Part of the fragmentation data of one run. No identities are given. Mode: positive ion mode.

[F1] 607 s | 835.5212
	<peak mz="173.0787" i="100"/>
	<peak mz="752.0137" i="22"/>
	<peak mz="751.5071" i="18"/>
	<peak mz="752.5043" i="17"/>
	<peak mz="305.8717" i="8"/>
	<peak mz="174.0863" i="8"/>
	<peak mz="751.5580" i="7"/>
	<peak mz="832.5499" i="6"/>
	<peak mz="363.9235" i="6"/>
	<peak mz="228.1441" i="5"/>

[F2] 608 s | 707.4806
	<peak mz="707.4814" i="100"/>
	<peak mz="703.9822" i="8"/>
	<peak mz="704.4973" i="5"/>
	<peak mz="233.1714" i="4"/>
	<peak mz="672.4413" i="4"/>
	<peak mz="607.3943" i="4"/>
	<peak mz="704.9869" i="4"/>
	<peak mz="672.9545" i="4"/>
	<peak mz="267.1721" i="3"/>
	<peak mz="705.0210" i="3"/>

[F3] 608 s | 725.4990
	<peak mz="685.4343" i="100"/>
	<peak mz="686.4397" i="51"/>
	<peak mz="725.4996" i="25"/>
	<peak mz="687.4424" i="12"/>
	<peak mz="551.3269" i="9"/>
	<peak mz="309.2796" i="7"/>
	<peak mz="663.4453" i="5"/>
	<peak mz="723.5099" i="5"/>
	<peak mz="685.5121" i="5"/>
	<peak mz="495.2654" i="5"/>

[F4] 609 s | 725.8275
	<peak mz="685.4366" i="100"/>
	<peak mz="686.4394" i="55"/>
	<peak mz="725.8273" i="55"/>
	<peak mz="687.4332" i="12"/>
	<peak mz="663.4557" i="7"/>
	<peak mz="664.4610" i="7"/>
	<peak mz="305.8800" i="4"/>
	<peak mz="247.1530" i="4"/>
	<peak mz="607.3838" i="4"/>
	<peak mz="694.9988" i="4"/>

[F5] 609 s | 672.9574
	<peak mz="672.9644" i="100"/>
	<peak mz="670.9553" i="17"/>
	<peak mz="309.2819" i="17"/>
	<peak mz="337.9914" i="15"/>
	<peak mz="671.4305" i="14"/>
	<peak mz="669.6830" i="13"/>
	<peak mz="277.1801" i="11"/>
	<peak mz="641.9294" i="10"/>
	<peak mz="670.4495" i="10"/>
	<peak mz="361.2316" i="10"/>

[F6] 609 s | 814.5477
	<peak mz="729.4921" i="100"/>
	<peak mz="729.9966" i="68"/>
	<peak mz="811.5771" i="66"/>
	<peak mz="811.3140" i="46"/>
	<peak mz="730.5001" i="43"/>
	<peak mz="814.5372" i="31"/>
	<peak mz="810.5792" i="29"/>
	<peak mz="811.8068" i="27"/>
	<peak mz="812.0756" i="25"/>
	<peak mz="548.8789" i="23"/>

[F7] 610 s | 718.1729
	<peak mz="716.4880" i="100"/>
	<peak mz="715.8190" i="38"/>
	<peak mz="715.4832" i="27"/>
	<peak mz="716.1539" i="20"/>
	<peak mz="685.9725" i="19"/>
	<peak mz="309.2792" i="13"/>
	<peak mz="641.9693" i="9"/>
	<peak mz="117.0942" i="9"/>
	<peak mz="177.1203" i="8"/>
	<peak mz="714.6147" i="8"/>

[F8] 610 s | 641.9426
	<peak mz="641.9412" i="100"/>
	<peak mz="640.4290" i="61"/>
	<peak mz="639.4906" i="43"/>
	<peak mz="108.0848" i="35"/>
	<peak mz="639.3222" i="33"/>
	<peak mz="447.3058" i="32"/>
	<peak mz="525.3559" i="32"/>
	<peak mz="153.1022" i="30"/>
	<peak mz="245.0899" i="30"/>
	<peak mz="334.1320" i="28"/>

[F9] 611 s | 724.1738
	<peak mz="685.4297" i="100"/>
	<peak mz="686.4358" i="67"/>
	<peak mz="722.4631" i="25"/>
	<peak mz="719.4822" i="21"/>
	<peak mz="687.4334" i="18"/>
	<peak mz="551.3264" i="17"/>
	<peak mz="720.5181" i="16"/>
	<peak mz="666.4562" i="14"/>
	<peak mz="622.7277" i="13"/>
	<peak mz="694.4619" i="13"/>

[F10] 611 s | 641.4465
	<peak mz="641.4447" i="100"/>
	<peak mz="639.9133" i="9"/>
	<peak mz="632.2804" i="8"/>
	<peak mz="639.4971" i="8"/>
	<peak mz="637.9973" i="7"/>
	<peak mz="638.4463" i="7"/>
	<peak mz="246.1372" i="7"/>
	<peak mz="504.0534" i="7"/>
	<peak mz="295.1364" i="6"/>
	<peak mz="357.2367" i="6"/>

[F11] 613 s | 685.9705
	<peak mz="685.9675" i="100"/>
	<peak mz="309.2922" i="15"/>
	<peak mz="682.9958" i="15"/>
	<peak mz="185.0309" i="8"/>
	<peak mz="488.3152" i="8"/>
	<peak mz="598.4000" i="7"/>
	<peak mz="517.0384" i="7"/>
	<peak mz="261.1416" i="6"/>
	<peak mz="303.1581" i="6"/>
	<peak mz="683.5043" i="6"/>

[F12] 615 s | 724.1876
	<peak mz="685.4362" i="100"/>
	<peak mz="686.4424" i="42"/>
	<peak mz="721.5156" i="34"/>
	<peak mz="663.4531" i="28"/>
	<peak mz="175.1316" i="26"/>
	<peak mz="720.4977" i="24"/>
	<peak mz="273.1909" i="22"/>
	<peak mz="209.0836" i="22"/>
	<peak mz="293.1302" i="21"/>
	<peak mz="604.4122" i="21"/>
